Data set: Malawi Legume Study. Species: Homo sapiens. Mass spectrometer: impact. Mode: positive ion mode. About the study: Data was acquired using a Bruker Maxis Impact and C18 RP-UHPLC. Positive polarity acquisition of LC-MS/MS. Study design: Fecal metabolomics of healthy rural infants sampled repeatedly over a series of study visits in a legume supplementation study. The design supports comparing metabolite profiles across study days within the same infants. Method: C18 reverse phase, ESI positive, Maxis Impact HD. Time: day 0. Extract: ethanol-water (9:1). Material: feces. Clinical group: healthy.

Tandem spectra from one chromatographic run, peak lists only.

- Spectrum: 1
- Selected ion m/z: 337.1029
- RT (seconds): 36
#1 120.081, 9
#2 131.006, 9
#3 140.067, 8
#4 148.860, 7
#5 169.063, 7
#6 174.037, 11
#7 178.032, 7
#8 208.081, 10
#9 255.089, 9
#10 267.073, 8
#11 278.943, 7
#12 305.967, 8
#13 326.365, 7
#14 337.106, 100
$$$$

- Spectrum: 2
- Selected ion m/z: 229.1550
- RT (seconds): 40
#1 84.079, 5
#2 86.098, 12
#3 95.053, 4
#4 114.094, 5
#5 129.099, 5
#6 135.938, 4
#7 146.964, 6
#8 147.113, 7
#9 153.010, 9
#10 157.983, 4
#11 167.025, 5
#12 181.955, 8
#13 219.018, 9
#14 229.156, 100
$$$$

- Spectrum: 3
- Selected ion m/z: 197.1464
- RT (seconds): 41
#1 83.063, 3
#2 84.064, 3
#3 84.082, 3
#4 85.063, 5
#5 95.061, 100
#6 112.065, 9
#7 112.088, 88
#8 113.089, 4
#9 133.036, 4
#10 174.973, 4
#11 178.132, 24
#12 179.137, 8
#13 179.816, 5
#14 197.148, 43
$$$$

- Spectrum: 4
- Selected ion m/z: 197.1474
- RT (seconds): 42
#1 84.902, 2
#2 85.063, 5
#3 95.030, 1
#4 95.060, 100
#5 96.064, 7
#6 112.088, 85
#7 113.090, 5
#8 149.966, 2
#9 155.980, 2
#10 178.132, 21
#11 179.140, 4
#12 197.148, 26
$$$$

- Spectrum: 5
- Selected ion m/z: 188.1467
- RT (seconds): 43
#1 74.951, 6
#2 86.097, 23
#3 98.988, 5
#4 116.962, 6
#5 128.105, 73
#6 129.110, 8
#7 138.018, 5
#8 145.134, 100
#9 146.134, 14
#10 159.004, 5
#11 169.135, 5
#12 181.953, 12
#13 182.997, 5
#14 188.145, 18
$$$$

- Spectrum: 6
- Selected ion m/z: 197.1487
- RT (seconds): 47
#1 81.070, 2
#2 83.057, 3
#3 86.069, 3
#4 95.060, 100
#5 96.063, 7
#6 112.087, 70
#7 113.089, 10
#8 158.002, 2
#9 162.058, 2
#10 172.061, 2
#11 178.135, 23
#12 179.139, 3
#13 192.979, 2
#14 197.147, 35
$$$$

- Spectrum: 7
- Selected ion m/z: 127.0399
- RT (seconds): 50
#1 80.985, 6
#2 82.048, 7
#3 84.959, 52
#4 94.014, 10
#5 102.965, 7
#6 120.980, 7
#7 122.025, 6
#8 127.039, 100
$$$$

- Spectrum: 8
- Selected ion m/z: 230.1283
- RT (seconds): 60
#1 85.027, 4
#2 86.098, 11
#3 91.059, 5
#4 95.061, 32
#5 112.065, 3
#6 112.087, 19
#7 121.100, 4
#8 132.091, 4
#9 159.014, 3
#10 166.083, 4
#11 178.035, 5
#12 212.082, 4
#13 213.006, 3
#14 230.127, 100
$$$$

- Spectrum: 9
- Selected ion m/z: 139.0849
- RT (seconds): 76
#1 88.024, 100
#2 111.088, 62
#3 111.965, 54
#4 114.969, 56
#5 121.975, 44
#6 122.010, 59
#7 124.057, 72
$$$$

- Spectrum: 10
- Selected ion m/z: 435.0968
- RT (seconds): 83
#1 131.001, 36
#2 149.013, 16
#3 167.024, 6
#4 227.033, 4
#5 282.689, 5
#6 283.001, 5
#7 283.053, 19
#8 301.010, 5
#9 301.061, 100
#10 302.066, 9
#11 303.060, 7
#12 313.194, 4
#13 319.071, 9
#14 324.079, 4
$$$$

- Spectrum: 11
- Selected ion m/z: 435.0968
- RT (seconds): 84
#1 98.980, 4
#2 131.003, 27
#3 149.011, 17
#4 167.021, 8
#5 244.964, 5
#6 264.022, 4
#7 283.050, 13
#8 284.044, 8
#9 301.026, 12
#10 301.059, 100
#11 302.029, 4
#12 302.062, 15
#13 319.071, 4
#14 411.279, 4
$$$$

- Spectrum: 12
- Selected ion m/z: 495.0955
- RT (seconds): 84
#1 131.000, 8
#2 147.011, 12
#3 165.023, 7
#4 185.009, 7
#5 201.046, 15
#6 209.010, 9
#7 227.023, 11
#8 245.032, 19
#9 263.042, 7
#10 300.943, 6
#11 301.065, 10
#12 343.048, 12
#13 361.059, 100
#14 362.063, 22
$$$$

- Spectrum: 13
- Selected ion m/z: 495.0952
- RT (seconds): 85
#1 165.024, 10
#2 183.034, 5
#3 191.003, 5
#4 201.043, 7
#5 209.008, 6
#6 245.031, 47
#7 317.006, 5
#8 343.040, 9
#9 361.060, 100
#10 362.064, 11
#11 363.028, 6
#12 363.061, 5
#13 379.072, 5
#14 384.076, 10
$$$$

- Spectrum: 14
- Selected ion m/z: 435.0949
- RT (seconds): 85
#1 131.000, 7
#2 149.014, 20
#3 167.021, 10
#4 189.061, 3
#5 245.033, 5
#6 257.976, 4
#7 281.992, 3
#8 283.045, 18
#9 301.010, 5
#10 301.059, 100
#11 302.062, 18
#12 319.070, 6
#13 324.084, 4
#14 417.450, 4
$$$$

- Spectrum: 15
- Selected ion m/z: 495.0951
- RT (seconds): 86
#1 201.044, 18
#2 203.013, 9
#3 227.019, 7
#4 245.033, 33
#5 255.009, 6
#6 263.040, 7
#7 268.060, 5
#8 276.030, 7
#9 301.056, 8
#10 361.059, 100
#11 362.063, 19
#12 363.064, 8
#13 384.072, 8
#14 493.166, 6
$$$$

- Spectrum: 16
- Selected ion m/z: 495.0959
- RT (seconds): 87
#1 165.024, 14
#2 167.049, 7
#3 183.033, 20
#4 209.009, 10
#5 227.030, 9
#6 245.035, 12
#7 246.045, 13
#8 285.063, 7
#9 314.021, 7
#10 357.183, 6
#11 361.056, 100
#12 362.055, 27
#13 404.917, 7
#14 435.923, 9
$$$$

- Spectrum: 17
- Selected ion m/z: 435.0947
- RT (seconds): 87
#1 101.998, 5
#2 131.001, 18
#3 167.024, 9
#4 227.022, 5
#5 228.960, 5
#6 283.050, 7
#7 300.823, 6
#8 300.903, 6
#9 301.060, 100
#10 302.062, 28
#11 303.067, 13
#12 319.066, 12
#13 339.968, 5
#14 380.879, 5
$$$$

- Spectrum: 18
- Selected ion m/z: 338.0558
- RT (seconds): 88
#1 120.076, 38
#2 146.100, 39
#3 148.038, 30
#4 159.034, 29
#5 171.151, 34
#6 203.014, 37
#7 220.038, 33
#8 264.029, 32
#9 265.021, 31
#10 282.027, 100
#11 319.293, 32
#12 319.327, 47
#13 331.218, 34
#14 336.232, 55
$$$$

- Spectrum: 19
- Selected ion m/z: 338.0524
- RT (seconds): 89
#1 131.001, 50
#2 140.074, 29
#3 174.026, 33
#4 202.014, 27
#5 238.041, 27
#6 245.008, 28
#7 246.008, 29
#8 264.019, 36
#9 265.024, 40
#10 277.222, 28
#11 282.029, 100
#12 294.095, 28
#13 320.195, 30
#14 336.072, 52
$$$$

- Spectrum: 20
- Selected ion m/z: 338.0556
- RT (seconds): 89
#1 191.051, 32
#2 202.019, 53
#3 208.030, 27
#4 210.046, 29
#5 251.052, 26
#6 254.028, 25
#7 263.002, 47
#8 264.024, 35
#9 266.017, 30
#10 267.034, 25
#11 282.029, 100
#12 283.038, 24
#13 300.033, 65
#14 313.234, 27
$$$$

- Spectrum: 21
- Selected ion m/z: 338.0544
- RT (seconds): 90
#1 200.008, 18
#2 202.026, 35
#3 207.117, 18
#4 247.014, 19
#5 264.014, 37
#6 282.021, 65
#7 283.030, 32
#8 296.043, 18
#9 300.040, 27
#10 301.036, 53
#11 310.063, 20
#12 320.205, 20
#13 323.226, 18
#14 338.058, 100
$$$$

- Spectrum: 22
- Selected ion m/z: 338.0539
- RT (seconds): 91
#1 131.001, 28
#2 174.021, 26
#3 192.032, 17
#4 208.027, 24
#5 210.038, 19
#6 220.030, 19
#7 222.989, 19
#8 238.027, 19
#9 264.020, 23
#10 282.030, 100
#11 294.037, 16
#12 300.039, 57
#13 314.978, 15
#14 336.232, 50
$$$$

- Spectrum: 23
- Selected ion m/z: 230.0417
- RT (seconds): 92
#1 84.082, 8
#2 98.096, 6
#3 107.044, 5
#4 142.014, 5
#5 153.024, 6
#6 156.973, 7
#7 164.058, 7
#8 171.104, 5
#9 174.022, 6
#10 207.141, 5
#11 209.054, 8
#12 219.822, 5
#13 223.956, 6
#14 230.040, 100
$$$$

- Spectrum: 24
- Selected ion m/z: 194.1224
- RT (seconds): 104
#1 91.051, 85
#2 116.000, 51
#3 135.047, 77
#4 136.044, 100
#5 149.039, 45
#6 152.951, 66
#7 153.027, 53
#8 162.063, 85
#9 168.990, 60
#10 170.971, 57
#11 172.995, 53
#12 177.018, 47
#13 182.992, 45
#14 190.041, 43
$$$$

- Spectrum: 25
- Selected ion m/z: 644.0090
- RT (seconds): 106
#1 221.086, 8
#2 228.031, 12
#3 252.994, 10
#4 262.103, 8
#5 308.902, 8
#6 348.999, 10
#7 355.136, 8
#8 398.322, 11
#9 412.860, 9
#10 429.874, 9
#11 512.538, 11
#12 519.542, 9
#13 533.181, 9
#14 644.004, 100
$$$$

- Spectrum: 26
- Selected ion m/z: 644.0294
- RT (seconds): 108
#1 86.061, 82
#2 136.123, 82
#3 289.131, 73
#4 361.038, 73
#5 399.305, 82
#6 420.395, 100
#7 426.828, 85
#8 428.849, 76
#9 465.447, 70
#10 474.685, 91
#11 512.228, 76
#12 542.810, 91
#13 557.877, 73
#14 602.012, 79
$$$$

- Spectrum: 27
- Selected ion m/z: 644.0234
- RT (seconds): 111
#1 263.059, 59
#2 280.918, 67
#3 287.937, 87
#4 289.019, 62
#5 363.894, 62
#6 372.385, 62
#7 406.019, 67
#8 438.901, 77
#9 447.505, 74
#10 454.960, 82
#11 505.449, 87
#12 513.003, 87
#13 600.740, 72
#14 620.968, 100
$$$$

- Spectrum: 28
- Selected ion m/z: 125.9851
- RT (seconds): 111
#1 84.960, 100
#2 102.973, 17
$$$$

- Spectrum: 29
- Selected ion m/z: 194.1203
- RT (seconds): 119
#1 84.079, 7
#2 121.034, 6
#3 128.014, 8
#4 129.091, 8
#5 131.000, 8
#6 135.045, 35
#7 147.035, 14
#8 149.012, 10
#9 164.989, 10
#10 168.123, 7
#11 172.977, 7
#12 182.998, 8
#13 191.020, 12
#14 194.117, 100
$$$$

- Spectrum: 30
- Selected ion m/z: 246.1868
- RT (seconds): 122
#1 83.087, 8
#2 84.082, 6
#3 86.096, 100
#4 87.104, 9
#5 96.065, 7
#6 112.989, 8
#7 130.090, 9
#8 146.114, 6
#9 158.989, 7
#10 165.054, 11
#11 173.134, 7
#12 182.156, 9
#13 194.941, 8
#14 227.087, 8
$$$$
